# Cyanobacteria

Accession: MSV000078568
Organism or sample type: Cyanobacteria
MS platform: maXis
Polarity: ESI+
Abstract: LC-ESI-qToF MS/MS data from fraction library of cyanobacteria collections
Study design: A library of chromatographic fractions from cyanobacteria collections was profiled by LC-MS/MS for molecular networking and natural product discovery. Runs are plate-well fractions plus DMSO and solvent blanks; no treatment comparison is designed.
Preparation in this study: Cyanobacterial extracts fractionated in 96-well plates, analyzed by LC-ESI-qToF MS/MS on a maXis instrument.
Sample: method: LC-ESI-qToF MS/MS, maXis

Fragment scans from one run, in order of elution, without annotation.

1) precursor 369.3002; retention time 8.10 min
185.131 26
195.050 31
229.180 36
236.144 28
256.271 23
278.285 29
289.167 27
337.206 25
369.297 999

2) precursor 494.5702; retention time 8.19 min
177.111 72
191.180 65
225.068 100
226.954 82
240.125 65
240.239 82
247.127 70
270.324 62
286.253 89
286.917 67
288.916 159
295.133 62
369.293 72
381.941 79
408.986 70
421.481 69
429.243 70
451.329 80
452.311 67
453.302 176
457.209 69
494.565 999

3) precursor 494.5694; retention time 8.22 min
177.085 54
207.231 60
226.949 69
245.153 62
283.170 53
288.922 123
327.201 57
352.006 56
353.228 57
356.916 73
364.976 65
381.292 62
393.320 57
394.905 87
435.305 53
451.312 65
453.303 149
454.299 100
460.269 54
472.714 77
492.458 54
494.563 999

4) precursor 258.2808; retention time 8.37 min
107.090 55
154.065 55
165.162 55
179.098 61
180.200 59
189.985 76
190.166 62
197.025 55
202.190 71
207.175 65
208.177 103
215.150 80
237.142 74
240.276 120
241.260 58
243.892 67
256.095 68
256.263 131
258.278 999

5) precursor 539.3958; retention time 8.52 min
119.087 93
133.083 82
157.042 98
162.942 83
171.030 109
172.033 70
200.960 102
240.257 76
269.141 72
307.155 78
314.288 70
367.247 74
368.255 158
390.892 74
397.251 193
410.256 146
450.188 83
454.395 70
499.011 72
519.473 83
521.378 111
539.392 999

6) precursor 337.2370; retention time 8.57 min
123.057 62
140.067 72
140.107 69
200.107 62
228.139 69
235.991 82
270.740 65
273.060 98
294.002 69
335.222 41
337.234 999

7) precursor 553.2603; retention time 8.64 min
195.987 47
216.923 44
226.948 75
257.144 63
285.119 44
311.310 45
329.094 49
337.111 45
389.328 48
403.194 55
419.175 84
422.298 54
439.251 49
483.344 47
489.230 45
500.244 53
528.984 72
529.336 61
538.409 55
539.287 59
551.644 53
553.256 999

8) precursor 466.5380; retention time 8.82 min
117.095 46
151.078 34
155.184 30
171.082 29
175.948 33
184.095 29
203.103 27
223.054 34
226.951 65
242.284 28
259.932 30
288.923 28
349.308 36
354.269 31
355.229 36
365.745 28
381.292 33
430.275 35
442.126 27
463.465 30
464.350 37
466.535 999

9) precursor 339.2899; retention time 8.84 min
104.105 73
107.970 98
169.053 73
180.976 61
183.178 63
210.089 63
213.184 61
223.209 70
241.171 84
264.104 63
290.122 61
302.136 96
310.180 75
337.107 45
337.236 68
339.286 999

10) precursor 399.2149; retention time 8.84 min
150.123 98
156.140 75
174.144 90
263.128 86
283.921 71
309.175 82
397.309 53
399.212 999

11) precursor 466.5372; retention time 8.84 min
124.075 63
157.146 74
162.095 59
163.150 95
215.252 68
242.282 133
243.293 67
288.135 53
346.279 42
369.186 56
403.394 57
434.272 92
441.339 57
466.534 999

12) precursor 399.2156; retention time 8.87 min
230.191 57
242.846 65
251.072 65
267.143 60
286.310 71
301.142 50
309.185 57
311.282 58
317.737 60
343.215 75
357.916 62
361.263 78
392.756 71
397.324 78
397.396 84
399.210 999

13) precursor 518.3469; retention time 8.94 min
141.077 82
158.964 82
226.950 69
235.130 90
243.948 142
249.114 77
270.313 109
288.936 86
293.136 75
322.241 105
322.359 73
449.437 78
451.210 103
478.918 84
507.349 78
508.325 78
511.917 71
515.388 651
515.869 94
516.394 327
516.504 71
518.342 999

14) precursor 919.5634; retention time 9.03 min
149.011 850
158.961 731
174.941 656
243.936 656
301.150 656
313.286 656
353.276 656
373.212 611
397.313 641
437.184 641
477.303 641
499.158 716
529.290 597
591.259 910
595.074 611
622.271 626
677.287 835
756.364 731
889.872 611
900.645 597
917.049 626
919.572 999

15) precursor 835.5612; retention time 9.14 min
158.967 67
226.947 132
230.937 60
239.108 60
242.927 65
262.134 75
290.172 64
332.801 64
337.202 65
362.923 74
365.265 72
376.932 70
415.268 65
429.278 72
568.373 402
569.372 74
635.898 67
671.784 72
677.445 67
702.871 67
719.558 62
835.555 999

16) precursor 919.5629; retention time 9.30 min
175.149 411
226.948 999
313.861 400
370.207 389
430.929 411
449.426 611
454.251 411
492.425 699
499.167 477
503.240 422
566.947 366
579.102 411
586.738 433
637.259 422
680.930 411
689.751 511
773.638 433
782.777 422
791.018 777
791.404 433
812.392 411
885.869 555

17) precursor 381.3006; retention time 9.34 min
109.101 289
110.102 38
121.993 40
175.956 34
177.952 37
191.235 41
226.962 44
233.080 38
239.244 35
250.164 35
252.876 40
261.152 39
313.092 38
315.181 32
316.199 36
318.173 48
336.132 38
344.861 41
349.058 42
365.333 52
378.282 32
381.297 999

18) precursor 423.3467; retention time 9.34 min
121.030 50
141.148 57
220.929 44
224.068 48
247.129 53
249.079 61
327.330 48
362.194 55
423.343 999

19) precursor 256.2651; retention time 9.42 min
59.078 15
96.987 12
114.087 17
114.129 24
124.122 13
127.151 16
141.984 14
163.148 18
177.127 13
177.952 19
179.114 12
190.166 13
199.056 13
207.177 24
213.926 12
225.098 15
228.112 12
237.216 15
238.255 15
245.786 15
254.182 14
256.264 999

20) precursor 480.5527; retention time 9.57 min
119.046 82
167.174 72
199.183 68
226.956 63
256.300 62
285.806 70
370.201 75
372.225 83
373.886 63
420.795 88
430.915 65
433.236 70
440.992 75
441.260 65
442.117 68
443.118 87
457.754 87
476.370 82
478.248 67
478.305 72
478.534 132
480.549 999

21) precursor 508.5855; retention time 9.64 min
147.085 84
224.922 72
225.070 56
256.274 93
285.277 78
306.894 80
371.814 84
401.146 95
460.017 65
461.508 76
477.547 76
508.581 999

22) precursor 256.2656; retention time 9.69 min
80.972 35
122.101 32
123.110 30
126.960 31
137.108 42
145.915 31
162.034 33
170.967 31
188.015 33
189.160 42
215.918 36
225.166 37
232.039 32
238.253 31
239.268 34
254.178 46
256.262 999

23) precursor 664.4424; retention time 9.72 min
107.047 100
226.956 379
288.919 104
306.200 97
313.131 97
332.217 97
362.922 235
368.811 106
399.330 97
414.729 115
424.882 102
588.327 109
607.366 146
630.404 106
644.599 102
654.950 144
660.548 115
661.463 111
661.557 106
661.949 135
662.460 106
664.438 999

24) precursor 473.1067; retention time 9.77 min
116.054 152
172.115 264
173.123 68
200.950 43
208.077 37
208.951 39
216.908 45
245.222 51
254.033 45
263.163 46
268.015 43
275.235 42
286.036 74
288.034 45
359.872 46
395.157 48
419.750 53
471.106 999
471.257 38
471.361 76
471.542 46
473.102 653

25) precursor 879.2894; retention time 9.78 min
116.051 79
135.053 52
172.113 125
173.119 94
226.948 65
313.271 51
325.361 51
362.911 40
382.692 46
407.144 40
431.150 40
470.782 58
471.104 999
472.105 275
473.101 440
474.107 183
475.099 68
522.593 40
523.601 38
558.338 44
677.798 41
809.508 50

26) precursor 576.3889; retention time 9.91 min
158.968 38
226.948 40
227.953 37
235.126 34
254.149 44
306.894 36
358.785 34
439.250 59
442.867 35
498.891 41
505.398 32
522.507 30
536.042 30
543.380 29
556.495 32
565.896 45
573.494 70
573.910 36
573.993 42
574.401 111
574.509 50
576.382 999

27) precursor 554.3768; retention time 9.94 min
177.115 49
216.924 40
218.911 44
221.134 41
259.126 43
264.161 43
281.267 41
286.909 47
287.172 45
347.279 46
359.196 52
498.904 49
518.838 40
533.503 60
543.369 86
543.879 57
551.725 48
552.319 53
552.378 151
552.602 44
552.876 49
554.371 999

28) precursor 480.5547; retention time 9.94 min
256.297 45
270.308 75
367.306 46
368.826 49
369.790 58
410.324 46
477.357 69
480.548 999

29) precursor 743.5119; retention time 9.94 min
158.960 118
179.140 83
216.928 78
226.951 104
242.920 64
320.870 71
336.931 69
349.311 71
362.917 61
369.882 62
430.912 78
443.347 64
444.777 62
487.698 73
494.554 54
505.317 66
509.276 85
629.335 64
677.542 62
733.888 66
741.526 62
743.505 999

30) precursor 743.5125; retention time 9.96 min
90.977 31
153.054 28
186.117 30
215.147 28
219.038 25
226.952 54
231.103 28
321.184 31
362.929 40
417.380 26
444.345 26
508.556 25
520.753 30
604.510 25
609.800 30
642.828 37
675.307 25
698.235 26
709.010 25
740.086 26
741.499 35
743.506 999
